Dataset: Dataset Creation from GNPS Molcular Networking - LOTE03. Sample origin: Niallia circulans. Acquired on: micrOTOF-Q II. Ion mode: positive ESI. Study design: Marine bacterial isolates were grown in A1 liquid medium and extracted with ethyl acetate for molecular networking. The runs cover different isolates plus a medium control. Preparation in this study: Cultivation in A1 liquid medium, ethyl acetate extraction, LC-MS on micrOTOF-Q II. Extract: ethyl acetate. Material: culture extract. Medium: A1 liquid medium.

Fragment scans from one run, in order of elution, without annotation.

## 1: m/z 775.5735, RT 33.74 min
283.2942=439;300.2121=351;302.7169=351;341.3354=999;361.2244=405;380.8576=385;457.4012=398;497.3342=344;513.8267=344;649.4028=371

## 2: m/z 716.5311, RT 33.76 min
117.0892=592;291.2125=999;308.2371=893;342.3602=530;349.2431=813;407.2810=645;437.1991=486;465.3237=530;488.3244=637;714.5463=521

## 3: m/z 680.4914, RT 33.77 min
327.0792=170;383.1383=373;439.2046=719;440.1970=171;495.2686=342;496.2615=169;607.3833=284;608.3972=120;663.4532=999;664.4557=519

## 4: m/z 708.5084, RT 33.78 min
383.1372=251;384.1424=136;439.2062=561;440.2150=146;441.2061=96;495.2645=278;607.3882=103;663.4499=999;664.4456=502;708.5184=138

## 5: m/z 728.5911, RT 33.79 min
287.2584=51;329.3080=116;345.3006=73;519.4194=80;685.4293=276;686.4437=85;711.5657=271;712.5283=78;726.5568=59;728.5803=999

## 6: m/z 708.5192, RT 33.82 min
383.1387=347;439.2022=487;440.2016=133;495.2662=391;496.2723=163;607.3903=158;663.4541=999;664.4636=457;665.4625=168;708.5142=100

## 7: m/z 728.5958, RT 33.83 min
285.2695=90;287.2481=109;329.3058=95;479.3917=161;685.4363=556;686.4292=301;687.4531=79;711.5630=256;726.4995=78;728.5848=999

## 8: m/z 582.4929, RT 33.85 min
97.1045=90;301.2743=714;302.2771=148;313.3007=70;319.2928=74;357.3450=128;358.3557=107;360.3313=70;417.3618=211;582.4913=999

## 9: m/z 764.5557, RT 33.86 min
101.0635=277;102.1222=999;103.1214=96;124.1152=72;291.2243=59;352.7329=73;369.3842=75;427.5147=62;564.3533=62;729.5648=64

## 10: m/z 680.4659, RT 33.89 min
327.0808=183;383.1371=346;439.2029=666;440.2052=148;495.2619=328;496.2692=125;607.3894=262;663.4534=999;664.4570=527;665.4588=147

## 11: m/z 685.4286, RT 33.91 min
328.0783=298;329.3057=999;330.3038=298;440.2026=312;475.3969=284;497.2586=407;665.4517=914;666.4678=758;667.5426=445;669.4051=260

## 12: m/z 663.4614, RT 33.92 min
327.0732=670;383.1376=778;439.1985=325;440.2151=280;495.2545=136;496.2691=148;551.3331=546;607.3878=999;608.3938=501;663.4590=952

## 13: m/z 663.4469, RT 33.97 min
327.0796=328;383.1388=633;384.1375=191;439.1950=386;495.2738=182;551.3312=396;552.3322=204;607.3903=908;608.3897=292;663.4553=999

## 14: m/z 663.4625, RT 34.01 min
327.0717=645;328.0808=296;383.1374=735;439.1997=818;440.2137=157;495.2563=235;551.3306=384;552.3284=166;607.4016=999;608.3956=263

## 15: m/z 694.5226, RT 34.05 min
291.2181=538;311.2805=456;349.2592=879;407.3027=999;482.3559=429;483.3902=326;498.3703=342;500.3885=320;661.4494=391;691.5165=440

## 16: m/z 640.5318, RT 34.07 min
285.2689=725;315.2994=999;329.3063=284;373.3382=247;374.3409=203;391.3412=315;431.3584=329;449.3678=207;623.5129=464;624.4775=369

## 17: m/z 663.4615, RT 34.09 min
327.0744=447;328.0771=108;383.1421=733;439.2087=310;440.2088=131;495.2597=338;551.3191=289;607.3885=999;608.3874=524;661.4899=140

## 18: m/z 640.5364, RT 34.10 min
285.2774=625;315.3032=319;316.3014=204;329.3127=257;330.3110=192;333.3087=247;373.3286=254;623.5226=650;624.5087=209;640.5381=999

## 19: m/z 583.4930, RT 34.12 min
101.0856=18;285.2821=27;301.2730=20;302.2765=48;329.3065=129;331.2953=16;354.3019=17;389.4014=16;581.5950=20;583.4907=999

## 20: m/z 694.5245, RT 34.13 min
117.0900=586;291.2176=650;292.2174=356;311.2892=388;349.2590=852;407.3064=999;408.3023=481;429.2987=338;465.3451=726;523.3660=370

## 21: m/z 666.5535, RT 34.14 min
289.2387=356;328.0717=380;383.1393=491;440.2091=491;551.3298=412;552.3522=532;607.4084=476;608.3842=999;663.4653=570;664.4508=666

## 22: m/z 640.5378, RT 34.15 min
285.2817=999;286.2835=179;315.3045=497;329.3055=479;391.3287=327;431.3794=312;449.3799=223;623.5067=506;624.5237=321;638.4856=156

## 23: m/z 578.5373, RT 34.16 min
173.1131=170;285.2882=280;311.3297=698;312.3251=340;369.3753=648;370.3719=340;561.5168=999;562.5005=464;575.5439=195;576.3987=166

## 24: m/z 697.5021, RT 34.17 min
117.0842=841;291.2365=508;349.2531=616;367.2690=398;389.2501=476;407.3030=999;408.3105=494;465.3484=394;505.3346=354;603.3837=419

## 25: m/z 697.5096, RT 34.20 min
117.0828=742;273.1898=411;291.2111=999;311.3034=611;349.2630=558;389.2466=317;407.3010=837;465.3473=407;466.3431=328;599.4404=302

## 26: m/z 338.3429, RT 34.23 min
97.0703=102;98.0625=104;100.0655=97;268.2614=137;282.2837=151;303.2992=999;304.3077=160;321.3120=645;322.3169=129;323.3284=135

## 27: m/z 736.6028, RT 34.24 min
254.7860=48;255.2233=145;256.2403=77;369.3612=55;397.3773=51;425.3310=44;553.4293=45;733.5111=96;734.5396=75;736.5931=999

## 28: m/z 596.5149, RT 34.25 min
285.2758=149;329.3026=999;339.3240=114;415.2497=122;445.4117=130;463.4069=114;544.4760=119;579.4654=344;580.5015=290;594.5525=119

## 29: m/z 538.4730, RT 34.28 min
281.2860=122;282.2710=358;299.3050=368;315.2827=959;327.2035=265;374.3305=230;389.1706=119;522.3668=122;536.5161=488;538.4709=999

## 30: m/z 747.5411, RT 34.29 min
297.3115=350;341.3432=539;355.7797=289;385.3595=361;421.2323=466;526.0989=289;696.4300=300;739.5662=316;745.1029=289;747.5355=999

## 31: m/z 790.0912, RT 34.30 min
101.0532=493;109.0888=607;276.2195=544;291.2041=999;341.3508=658;398.3597=506;408.2881=696;473.8577=619;563.3563=493;664.4345=607

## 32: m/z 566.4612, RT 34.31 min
91.0434=291;115.0575=285;327.2578=285;351.7381=303;371.2265=436;391.3375=329;470.3422=291;549.4491=265;551.4609=373;564.5522=999

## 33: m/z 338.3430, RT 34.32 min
93.0688=105;95.0774=107;100.0971=110;107.0799=124;109.0988=147;303.2990=999;304.3150=306;305.3417=144;321.3156=908;322.3284=297

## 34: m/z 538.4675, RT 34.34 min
281.2959=283;285.2828=433;299.2989=442;315.2874=999;316.2945=197;327.2004=623;432.3517=328;521.4429=264;535.5015=223;536.5164=372

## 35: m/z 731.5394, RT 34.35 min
101.0563=999;269.2229=238;299.7427=224;311.3238=197;333.2325=207;366.2672=348;618.4012=319;728.5733=853;729.5616=778;731.5360=221

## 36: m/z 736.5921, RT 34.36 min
255.2232=236;256.2296=74;284.3100=88;305.7321=74;311.3240=146;369.3615=144;371.2562=80;623.4110=85;733.6228=97;736.5923=999

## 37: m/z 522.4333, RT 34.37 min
88.0417=183;95.0780=203;97.0745=195;101.0664=171;109.0986=203;269.2609=158;281.1473=223;371.2473=175;506.4062=207;520.4859=999

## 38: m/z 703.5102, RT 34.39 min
297.3041=666;309.1951=928;336.2584=642;341.3412=698;342.3390=999;385.3814=650;427.4049=579;429.2563=729;467.3292=571;503.2929=705

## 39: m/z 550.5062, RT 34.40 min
273.7969=168;283.3053=510;341.3401=999;343.3280=400;401.3477=157;531.3077=171;533.4710=424;534.4666=308;547.4720=185;548.5112=681

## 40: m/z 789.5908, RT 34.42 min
273.1952=816;325.2295=689;327.7583=746;341.3409=703;400.2853=816;482.3812=816;639.3135=703;661.4220=703;690.6505=689;789.5869=999

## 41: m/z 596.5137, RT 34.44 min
271.2620=120;285.2817=111;329.3073=999;330.3074=155;387.3531=182;388.3541=83;445.3925=82;463.3854=89;579.4867=302;580.4845=143

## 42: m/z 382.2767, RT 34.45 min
92.0350=18;99.0220=69;105.0648=177;106.0476=15;126.0358=224;127.0403=15;295.2285=18;363.1740=15;363.3104=23;382.2800=999

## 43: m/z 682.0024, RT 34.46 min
299.2904=399;341.3525=502;343.3284=385;353.2191=520;397.2347=586;652.4338=389;663.4736=694;664.4586=600;667.5227=999;679.4302=567

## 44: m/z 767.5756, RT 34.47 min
102.1240=862;283.3002=611;290.2002=460;308.2419=460;341.3376=690;407.3006=999;408.3052=489;524.3757=439;559.4111=446;764.5624=402

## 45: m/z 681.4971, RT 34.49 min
117.0899=452;133.0860=525;301.2776=447;341.3371=930;353.2007=543;385.3568=999;439.2159=365;663.4408=882;664.4300=660;679.4241=552

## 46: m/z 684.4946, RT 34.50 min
277.7189=283;292.7272=441;299.2962=335;301.2704=426;371.2503=275;403.3449=554;552.1188=275;603.4260=283;667.5412=456;682.5461=999

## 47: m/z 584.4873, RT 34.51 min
328.1862=28;371.2304=50;394.3175=31;441.3110=31;443.3443=27;534.0244=27;567.4183=44;581.4202=33;582.5284=56;584.4893=999

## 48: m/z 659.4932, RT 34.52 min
133.0807=716;341.3344=445;385.3705=438;415.2330=425;459.2897=871;460.3218=432;495.4258=555;641.4684=529;642.4841=638;657.5383=999

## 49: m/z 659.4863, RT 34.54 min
309.1827=620;327.2022=446;341.3459=505;353.2219=668;385.3583=765;386.3756=475;397.2204=421;459.2844=710;460.2898=415;657.5376=999

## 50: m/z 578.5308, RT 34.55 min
311.3289=681;312.3155=92;369.3652=999;370.3800=238;371.3626=103;561.5003=794;562.5055=271;565.4736=92;576.4255=181;576.5444=294

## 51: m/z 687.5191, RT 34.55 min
292.7160=310;293.2150=231;295.1834=544;321.7539=276;472.3158=406;477.2630=283;503.3121=313;684.5577=347;685.5768=999;685.8146=250

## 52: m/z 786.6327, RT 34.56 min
287.1877=130;335.7386=105;346.3262=112;349.2484=119;369.3726=101;424.3465=112;481.3618=99;520.5542=99;769.5997=156;786.6259=999

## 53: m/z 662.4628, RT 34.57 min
283.1771=356;284.2966=361;297.3176=345;329.2541=324;341.3530=330;385.3368=579;414.2960=409;460.3015=345;525.3218=361;662.4633=999

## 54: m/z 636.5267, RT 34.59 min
107.0816=36;337.2561=41;355.2618=999;356.2667=239;357.2750=34;373.2729=198;374.2725=51;583.4778=34

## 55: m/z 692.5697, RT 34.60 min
117.0946=87;255.2315=264;255.3215=103;283.2917=107;291.2105=118;407.2949=80;535.3334=97;689.5044=99;690.5413=112;692.5632=999

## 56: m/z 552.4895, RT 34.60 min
283.2958=268;285.2750=453;286.2810=172;327.1927=167;341.3412=339;343.3267=239;533.4560=308;535.4611=138;550.6121=999;552.4821=225

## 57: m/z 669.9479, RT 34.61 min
261.2323=212;273.1940=316;325.3020=999;326.3204=270;342.3540=225;372.2303=250;459.2684=516;507.2846=216;534.4267=258;653.5100=212

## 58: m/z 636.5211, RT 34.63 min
337.2485=34;355.2625=999;356.2679=241;357.2736=35;373.2726=245;374.2763=49;583.4739=50;634.4847=31;636.5144=133

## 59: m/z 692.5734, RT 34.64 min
95.0798=48;255.2326=301;256.2301=45;349.2469=36;407.2863=54;425.3142=34;465.3607=49;521.4059=43;690.5583=39;692.5659=999

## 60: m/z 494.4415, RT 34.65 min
155.1784=154;197.2144=190;283.1593=428;284.1592=187;285.2895=165;310.1480=165;329.3052=999;387.3352=223;477.4233=179;492.4911=227
